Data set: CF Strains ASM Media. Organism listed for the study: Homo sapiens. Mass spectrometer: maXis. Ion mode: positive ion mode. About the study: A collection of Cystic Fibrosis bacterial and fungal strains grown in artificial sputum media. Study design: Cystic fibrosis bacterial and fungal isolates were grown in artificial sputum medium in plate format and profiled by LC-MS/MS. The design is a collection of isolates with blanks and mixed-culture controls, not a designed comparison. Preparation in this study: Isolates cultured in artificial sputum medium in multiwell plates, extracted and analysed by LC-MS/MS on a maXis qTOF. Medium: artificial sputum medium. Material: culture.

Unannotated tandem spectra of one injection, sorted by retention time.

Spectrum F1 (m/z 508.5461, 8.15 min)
MEDIUM (8 to 33%) at m/z 95.087,98.985,102.105,121.102,123.123,172.068,173.018,200.142,256.262,257.263,284.293,308.252,338.347,340.351,354.352,369.334,369.391,370.340,371.302,438.282,506.352.
TALL (over 33%) at m/z 508.548.

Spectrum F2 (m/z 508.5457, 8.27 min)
MEDIUM (8 to 33%) at m/z 98.064,98.924,98.984,137.066,142.163,164.942,174.996,179.032,184.072,204.079,222.118,242.286,256.265,264.268,270.310,284.292,326.352,363.860,451.308,482.011,505.267.
TALL (over 33%) at m/z 508.543.

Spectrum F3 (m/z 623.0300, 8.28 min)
MEDIUM (8 to 33%) at m/z 117.040,156.016,184.069,195.101,230.243,264.274,270.319,279.202,294.004,301.354,310.988,314.035,375.193,413.979,446.305,479.387,558.021,614.665,620.360,621.432.
TALL (over 33%) at m/z 540.006,623.037.

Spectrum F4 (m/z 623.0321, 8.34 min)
MEDIUM (8 to 33%) at m/z 186.079,220.140,264.267,265.141,270.325,293.201,293.255,305.200,422.216,439.474,504.356,513.121,540.120,558.022,577.318,604.399,621.317,621.434.
TALL (over 33%) at m/z 184.078,439.419,539.986,623.035.

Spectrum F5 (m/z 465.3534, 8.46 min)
MEDIUM (8 to 33%) at m/z 102.097,109.106,123.119,125.001,128.107,141.056,184.070,184.174,184.966,186.909,187.943,224.071,249.087,253.202,270.067,274.001,312.296,323.152,328.322.
TALL (over 33%) at m/z 311.295,368.352,465.354.

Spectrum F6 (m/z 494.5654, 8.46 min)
SHORT (up to 8%) at m/z 85.108,87.063,183.056,205.130,211.092,242.283,252.061,253.233,265.150,271.310,294.167,307.119,331.221.
MEDIUM (8 to 33%) at m/z 139.110,171.008,249.191,270.315,341.395,363.170,424.775,469.833.
TALL (over 33%) at m/z 494.562.

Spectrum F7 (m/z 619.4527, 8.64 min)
TALL (over 33%) at m/z 99.080,108.087,131.035,143.965,159.147,161.021,175.128,184.074,264.274,309.234,361.191,425.210,425.304,436.311,522.551,533.936,540.012,543.913,616.390,617.341,617.502,617.577.

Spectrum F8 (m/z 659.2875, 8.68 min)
SHORT (up to 8%) at m/z 126.056,135.121,138.053,184.074,221.005,243.240,279.238,305.842,320.041,336.188,351.358,364.922,393.086,394.107,474.235,551.319,565.779,571.467,581.244,583.246.
MEDIUM (8 to 33%) at m/z 582.233.
TALL (over 33%) at m/z 659.287.

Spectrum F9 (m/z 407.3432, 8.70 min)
SHORT (up to 8%) at m/z 149.018,154.962,156.985,197.105,246.743,263.257,263.915,320.325,347.293,378.308,400.796,405.182.
MEDIUM (8 to 33%) at m/z 95.075,98.987,125.001,182.084,184.076,185.079,264.268,265.274,405.242.
TALL (over 33%) at m/z 407.343.

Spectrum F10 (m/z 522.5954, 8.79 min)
SHORT (up to 8%) at m/z 103.055,462.097.
MEDIUM (8 to 33%) at m/z 87.046,88.075,111.119,125.092,184.073,194.158,195.062,199.080,236.828,242.305,245.144,268.306,270.313,347.878,360.323,364.292,406.367,426.387,503.333.
TALL (over 33%) at m/z 522.597.

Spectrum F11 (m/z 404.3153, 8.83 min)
MEDIUM (8 to 33%) at m/z 259.209,337.871.
TALL (over 33%) at m/z 103.055,120.082,121.087,131.053,143.013,149.093,165.092,166.086,182.086,184.073,184.096,190.121,195.093,208.983,214.092,255.993,341.237,344.214,353.163,354.187.

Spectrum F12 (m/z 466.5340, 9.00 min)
MEDIUM (8 to 33%) at m/z 98.986,102.092,107.089,125.001,148.077,149.024,184.073,188.117,199.052,202.030,250.161,284.061,304.241,306.301,343.797,371.080,394.308,406.118,424.681,446.333,464.968.
TALL (over 33%) at m/z 466.535.

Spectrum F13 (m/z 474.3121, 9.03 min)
MEDIUM (8 to 33%) at m/z 107.083,147.115,156.021,174.024,182.879,209.193,250.062,270.119,279.065,307.128,308.130,340.235,362.234,363.191,363.236,418.242,419.256,424.018,471.425,474.308.
TALL (over 33%) at m/z 306.124,362.190.

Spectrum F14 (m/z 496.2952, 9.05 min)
SHORT (up to 8%) at m/z 432.347.
TALL (over 33%) at m/z 494.567,496.294.

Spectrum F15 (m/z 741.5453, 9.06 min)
MEDIUM (8 to 33%) at m/z 87.100,97.110,107.087,120.967,164.008,307.286,308.284,515.288,556.512,559.493,599.504,602.548,604.534,605.564,680.505,682.483,683.486.
TALL (over 33%) at m/z 184.075,381.298,558.484,603.537,741.551.

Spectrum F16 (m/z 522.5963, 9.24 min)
SHORT (up to 8%) at m/z 100.991,133.084,161.132,184.075,254.281,270.317,285.296,314.189,351.361,361.199,381.293,385.235,426.399,438.448,438.498,440.186,468.288,479.273,482.329,483.827,510.925.
TALL (over 33%) at m/z 522.597.

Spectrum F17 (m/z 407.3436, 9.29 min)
MEDIUM (8 to 33%) at m/z 121.063,122.060,124.998,133.088,163.017,179.942,181.047,186.021,197.957,243.215,262.248,265.273,265.304,340.323,360.320,364.284,390.284,405.169,405.288,407.346.
TALL (over 33%) at m/z 184.075,264.270.

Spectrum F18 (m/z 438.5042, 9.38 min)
SHORT (up to 8%) at m/z 85.959,117.059,254.970,286.308.
MEDIUM (8 to 33%) at m/z 87.048,102.099,179.141,182.109,186.187,198.136,241.986,255.141,272.706,279.099,280.295,298.232,325.214,340.316,374.269,382.331,436.283.
TALL (over 33%) at m/z 438.504.

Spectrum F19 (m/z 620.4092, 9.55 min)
TALL (over 33%) at m/z 99.082,101.089,144.070,147.111,166.095,184.139,188.105,195.106,210.114,217.127,264.270,267.154,320.158,365.230,407.747,467.450,488.205,508.551,587.612,604.605,609.432,618.516.

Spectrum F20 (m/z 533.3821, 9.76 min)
SHORT (up to 8%) at m/z 275.312,342.222,376.303,453.299.
MEDIUM (8 to 33%) at m/z 251.188,264.264,280.269,282.275,284.292,305.131,362.195,417.254,418.252,419.267,423.314,473.318,496.303,531.309,531.374,531.444.
TALL (over 33%) at m/z 361.192,495.301.

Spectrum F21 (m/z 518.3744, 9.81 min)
MEDIUM (8 to 33%) at m/z 85.100,86.099,132.111,136.058,195.070,249.064,270.317,295.778,352.924,354.700,362.197,417.250,418.259,470.324,473.313,473.347,497.951,515.355,516.351,516.500.
TALL (over 33%) at m/z 305.132,361.191.

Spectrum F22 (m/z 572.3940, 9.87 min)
MEDIUM (8 to 33%) at m/z 105.073,138.923,175.122,202.120,204.090,230.115,249.128,251.014,266.140,288.126,312.293,317.177,400.246,417.258,460.265,461.272,512.374,554.525,570.557,570.611.
TALL (over 33%) at m/z 248.131,572.394.

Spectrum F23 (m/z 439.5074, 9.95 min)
MEDIUM (8 to 33%) at m/z 135.123,137.062,159.062,181.050,184.074,247.246,251.881,269.039,308.290,323.256,419.241.
TALL (over 33%) at m/z 86.101,87.044,167.036,174.145,181.088,186.226,223.170,270.315,362.314,437.223,439.506.

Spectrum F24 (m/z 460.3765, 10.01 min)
MEDIUM (8 to 33%) at m/z 103.079,119.087,131.085,135.118,140.005,155.093,295.232,373.377,382.322,389.252,390.265,393.149,415.174,416.410,419.333,419.409,420.336,435.403,457.271,457.323.
TALL (over 33%) at m/z 418.333,460.380.

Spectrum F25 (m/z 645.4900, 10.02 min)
MEDIUM (8 to 33%) at m/z 109.054,124.084,125.132,177.127,184.072,184.887,195.131,262.258,279.221,335.212,377.166,429.216,449.345,528.553,529.371,558.390,587.342,597.390,619.172,643.567.
TALL (over 33%) at m/z 264.268,645.490.

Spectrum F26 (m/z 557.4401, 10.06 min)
SHORT (up to 8%) at m/z 105.068,113.061,162.908,185.136,211.210,250.250,269.003,306.311,333.268,376.352,495.351,518.492,545.323,555.489.
MEDIUM (8 to 33%) at m/z 87.044,149.068,177.122,205.105,306.016,468.357,509.541.
TALL (over 33%) at m/z 557.438.

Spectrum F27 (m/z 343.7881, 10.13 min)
SHORT (up to 8%) at m/z 342.236.
MEDIUM (8 to 33%) at m/z 86.097,89.080,115.969,124.087,132.051,219.127,240.294,264.274,265.262,286.318,295.184,295.229,296.186,305.151,329.314,340.356,341.197,342.137.
TALL (over 33%) at m/z 184.078,341.362.

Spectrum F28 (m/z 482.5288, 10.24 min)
SHORT (up to 8%) at m/z 226.255,255.068,283.275,283.320,376.032,409.040,438.815,459.277.
MEDIUM (8 to 33%) at m/z 108.056,226.099,254.283,257.263,282.312,284.293,299.747,311.292,436.669,441.296,442.282,480.418,482.527.
TALL (over 33%) at m/z 480.548.

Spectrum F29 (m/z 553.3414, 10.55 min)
MEDIUM (8 to 33%) at m/z 99.047,109.110,111.115,184.901,187.138,267.265,282.276,282.316,295.273,310.320,313.193,313.320,441.284,497.347,498.284,506.590,551.352,551.397,551.593.
TALL (over 33%) at m/z 497.275,550.631,551.632.

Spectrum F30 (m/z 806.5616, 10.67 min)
SHORT (up to 8%) at m/z 146.088,151.148,179.982,186.095,200.125,262.184,309.223,321.122,359.211,475.296,622.480,709.716,739.549,749.521,803.784.
MEDIUM (8 to 33%) at m/z 86.099,87.046,146.983,185.081,625.521,738.548.
TALL (over 33%) at m/z 184.075.

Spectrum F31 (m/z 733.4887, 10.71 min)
MEDIUM (8 to 33%) at m/z 97.070,117.089,157.123,164.860,177.117,185.075,206.143,207.111,216.194,273.210,293.704,322.224,427.241,594.590,604.104,615.483,617.507,619.523,655.964,730.554,731.543.
TALL (over 33%) at m/z 184.074.

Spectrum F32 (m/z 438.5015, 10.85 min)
SHORT (up to 8%) at m/z 77.038,118.063,120.083,173.104,184.898,186.222,203.153,213.022,213.760,258.287,270.315,272.978,313.213,353.230,371.210,394.438,402.273,419.339,422.451,433.773.
MEDIUM (8 to 33%) at m/z 252.177.
TALL (over 33%) at m/z 438.498.

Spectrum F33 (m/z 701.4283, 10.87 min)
SHORT (up to 8%) at m/z 68.946,157.126,185.077,200.116,221.140,252.264,265.266,399.245,435.398,520.509,525.545,574.749,605.554,641.505,642.512,643.517,643.547,670.476,696.951.
MEDIUM (8 to 33%) at m/z 264.269.
TALL (over 33%) at m/z 184.074,701.428.

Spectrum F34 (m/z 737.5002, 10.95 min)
MEDIUM (8 to 33%) at m/z 86.099,95.089,134.109,139.160,147.114,157.105,164.013,165.167,167.181,175.133,214.037,260.241,450.401,512.270,578.422,600.511,680.454,695.472,737.501.
TALL (over 33%) at m/z 184.076,599.501,735.450.

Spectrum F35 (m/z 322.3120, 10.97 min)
SHORT (up to 8%) at m/z 111.073,124.085.
MEDIUM (8 to 33%) at m/z 110.060,125.103,126.104,154.095,166.113,226.135,235.104,237.929,320.329.
TALL (over 33%) at m/z 322.312.

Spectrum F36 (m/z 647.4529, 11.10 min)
MEDIUM (8 to 33%) at m/z 121.076,167.070,265.278,282.278,283.282,292.299,310.305,335.238,347.175,352.932,441.318,476.194,535.331,537.415,588.522,590.372,590.536,593.346,616.628,645.464.
TALL (over 33%) at m/z 264.269,647.450.

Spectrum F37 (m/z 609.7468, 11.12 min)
TALL (over 33%) at m/z 80.948,118.126,151.097,158.178,175.130,185.152,200.123,215.149,232.120,263.286,282.313,319.216,327.332,389.259,426.421,438.224,461.444,504.976,531.446,565.231,565.564,592.620.

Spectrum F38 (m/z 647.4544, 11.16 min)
MEDIUM (8 to 33%) at m/z 97.108,99.082,184.887,213.078,220.099,247.240,252.272,262.263,265.276,282.283,296.148,347.185,587.558,588.533,599.813,630.604,645.466,645.527,645.610,645.948.
TALL (over 33%) at m/z 264.268,647.450.

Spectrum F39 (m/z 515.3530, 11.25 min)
MEDIUM (8 to 33%) at m/z 152.112,163.086,176.070,269.130,283.266,340.085,369.095,371.157,381.790,427.817,451.975,456.351,469.308,471.360,477.769,494.559,495.554,502.156,512.469,513.336,513.563.
TALL (over 33%) at m/z 515.355.

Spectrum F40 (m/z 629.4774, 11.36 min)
SHORT (up to 8%) at m/z 251.169,313.283,326.362,351.257,580.780,615.577.
MEDIUM (8 to 33%) at m/z 106.972,176.065,203.131,223.887,243.215,317.211,371.253,373.241,492.546,516.345,586.384,605.713,625.674,627.306,627.362.
TALL (over 33%) at m/z 629.474.

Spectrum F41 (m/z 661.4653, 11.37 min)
MEDIUM (8 to 33%) at m/z 134.023,163.071,179.072,207.070,208.888,226.085,282.272,326.276,437.222,438.008,439.211,489.314,489.401,549.335,550.350,601.451,602.444,658.495,659.390,659.507.
TALL (over 33%) at m/z 225.077,661.465.

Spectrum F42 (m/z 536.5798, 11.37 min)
MEDIUM (8 to 33%) at m/z 134.065,144.144,146.957,149.049,204.982,263.267,264.268,270.314,271.320,281.302,283.279,299.309,300.313,311.307,365.173,398.317,427.792,492.570,534.437,534.561.
TALL (over 33%) at m/z 282.282,536.578.

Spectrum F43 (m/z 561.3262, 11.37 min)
MEDIUM (8 to 33%) at m/z 97.106,185.093,227.209,236.244,238.999,242.252,242.295,274.186,282.280,309.337,310.303,364.979,381.429,393.725,416.329,515.323,517.326,533.326,558.492.
TALL (over 33%) at m/z 559.380,559.518,561.328.

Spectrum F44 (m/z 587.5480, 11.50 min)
SHORT (up to 8%) at m/z 287.163,567.128.
MEDIUM (8 to 33%) at m/z 87.045,119.085,169.060,175.130,264.232,264.265,283.329,369.345,414.980,426.060,435.366,524.235,545.352,545.417,546.583,546.983,585.450,585.607,585.721.
TALL (over 33%) at m/z 587.548.

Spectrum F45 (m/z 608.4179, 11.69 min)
MEDIUM (8 to 33%) at m/z 141.131,166.102,215.000,250.149,258.166,268.300,282.312,304.276,309.279,490.469,548.474,573.353,585.877,604.563,605.389,605.475,606.385,606.481,606.537,606.605,606.682.
TALL (over 33%) at m/z 608.418.

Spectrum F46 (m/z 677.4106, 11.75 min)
MEDIUM (8 to 33%) at m/z 97.104,174.949,184.891,200.126,204.062,216.926,255.155,261.114,286.312,327.341,346.069,366.185,399.374,399.990,417.243,422.216,526.377,529.515,630.608,675.450,675.545.
TALL (over 33%) at m/z 677.411.

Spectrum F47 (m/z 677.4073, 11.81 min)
MEDIUM (8 to 33%) at m/z 158.964,216.920,217.922,221.118,244.849,270.162,325.240,337.236,393.891,418.250,495.245,528.078,568.326,619.376,640.398,642.860,662.646,674.488,674.669,674.743,675.509.
TALL (over 33%) at m/z 677.405.

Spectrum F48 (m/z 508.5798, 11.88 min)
SHORT (up to 8%) at m/z 136.037,226.212,248.169,254.286,258.287,270.317,284.342,309.870,443.720,454.496,476.951,478.537.
MEDIUM (8 to 33%) at m/z 85.106,107.085,135.118,214.257,256.294,282.311,290.716,464.525,469.382.
TALL (over 33%) at m/z 508.580.

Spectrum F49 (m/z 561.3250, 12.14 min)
MEDIUM (8 to 33%) at m/z 111.050,132.992,151.150,172.060,183.065,242.286,281.291,290.937,292.305,310.315,334.965,457.279,492.581,496.010,503.141,516.326,522.556,525.418,531.023.
TALL (over 33%) at m/z 559.383,559.518,561.324.

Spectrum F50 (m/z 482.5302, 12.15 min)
SHORT (up to 8%) at m/z 293.238.
MEDIUM (8 to 33%) at m/z 200.134,201.181,226.250,228.235,240.264,254.282,255.240,257.302,282.319,283.315,286.311,297.337,310.361,328.982,346.368,464.516,465.531,479.196,479.544.
TALL (over 33%) at m/z 480.549,482.528.

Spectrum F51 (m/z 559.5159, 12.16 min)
MEDIUM (8 to 33%) at m/z 95.087,200.145,226.944,262.252,270.799,330.881,336.283,348.353,357.209,359.196,411.775,425.813,435.055,458.281,466.376,500.417,515.328,519.253,520.028,557.460,557.572.
TALL (over 33%) at m/z 559.516.

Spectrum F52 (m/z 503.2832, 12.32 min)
MEDIUM (8 to 33%) at m/z 159.150,216.923,302.293,306.152,322.970,335.249,375.204,399.240,404.362,411.269,416.236,417.324,453.468,458.270,475.239,476.514,500.507,501.334,501.475,501.529.
TALL (over 33%) at m/z 457.281,503.283.

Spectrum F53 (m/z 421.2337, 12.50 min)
TALL (over 33%) at m/z 88.080,146.989,158.970,162.052,163.000,171.157,172.178,176.065,186.206,200.202,200.229,218.069,220.046,221.056,228.233,228.278,256.263,284.295,312.325,321.147,363.197,419.235.

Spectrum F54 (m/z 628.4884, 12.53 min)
MEDIUM (8 to 33%) at m/z 93.070,159.002,195.101,226.045,264.274,283.118,284.202,288.974,300.233,401.386,474.225,544.590,560.081,562.450,574.840,608.578,624.997,625.370,625.617,625.897.
TALL (over 33%) at m/z 560.502,561.508.

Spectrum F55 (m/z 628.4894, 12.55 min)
SHORT (up to 8%) at m/z 213.133,226.950,264.274,269.244,355.075,392.216,427.299,433.212,452.436,463.008,473.348,494.962,522.593,535.523,559.541,560.689,563.507,626.640.
MEDIUM (8 to 33%) at m/z 561.508,562.505.
TALL (over 33%) at m/z 560.500.

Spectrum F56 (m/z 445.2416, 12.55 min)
SHORT (up to 8%) at m/z 222.085,238.253,279.072,342.196,399.282,443.266,443.326.
MEDIUM (8 to 33%) at m/z 80.950,145.009,183.059,198.125,282.282,334.994,341.197,353.238,387.193,399.119,399.236,422.137,429.286,443.147.
TALL (over 33%) at m/z 445.242.

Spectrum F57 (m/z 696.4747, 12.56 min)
MEDIUM (8 to 33%) at m/z 87.057,115.074,120.978,135.975,161.018,175.917,230.928,242.280,261.219,311.298,331.181,429.331,558.507,626.405,633.550,640.532,657.014,661.546,675.459.
TALL (over 33%) at m/z 560.501,561.504,694.622.

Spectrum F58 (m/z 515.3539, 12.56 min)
MEDIUM (8 to 33%) at m/z 133.089,151.104,161.097,179.183,219.851,228.229,237.128,240.853,246.800,254.285,257.267,264.268,274.271,283.265,284.307,285.813,336.798,395.158,467.355,512.292,512.490.
TALL (over 33%) at m/z 515.355.

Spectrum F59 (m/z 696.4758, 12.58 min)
MEDIUM (8 to 33%) at m/z 80.950,87.046,120.969,131.085,133.111,153.169,157.010,200.117,217.928,233.175,319.229,325.200,342.185,359.207,550.917,639.493,685.747,693.444,694.489,694.644.
TALL (over 33%) at m/z 560.502,561.503.

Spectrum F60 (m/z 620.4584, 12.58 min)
SHORT (up to 8%) at m/z 82.949,168.076,289.952,486.371,519.371,533.321,553.159,559.146.
MEDIUM (8 to 33%) at m/z 80.948,195.170,259.110,287.321,393.965,437.201,515.324,543.334,562.514,573.357,574.355,618.603.
TALL (over 33%) at m/z 560.499,561.499.
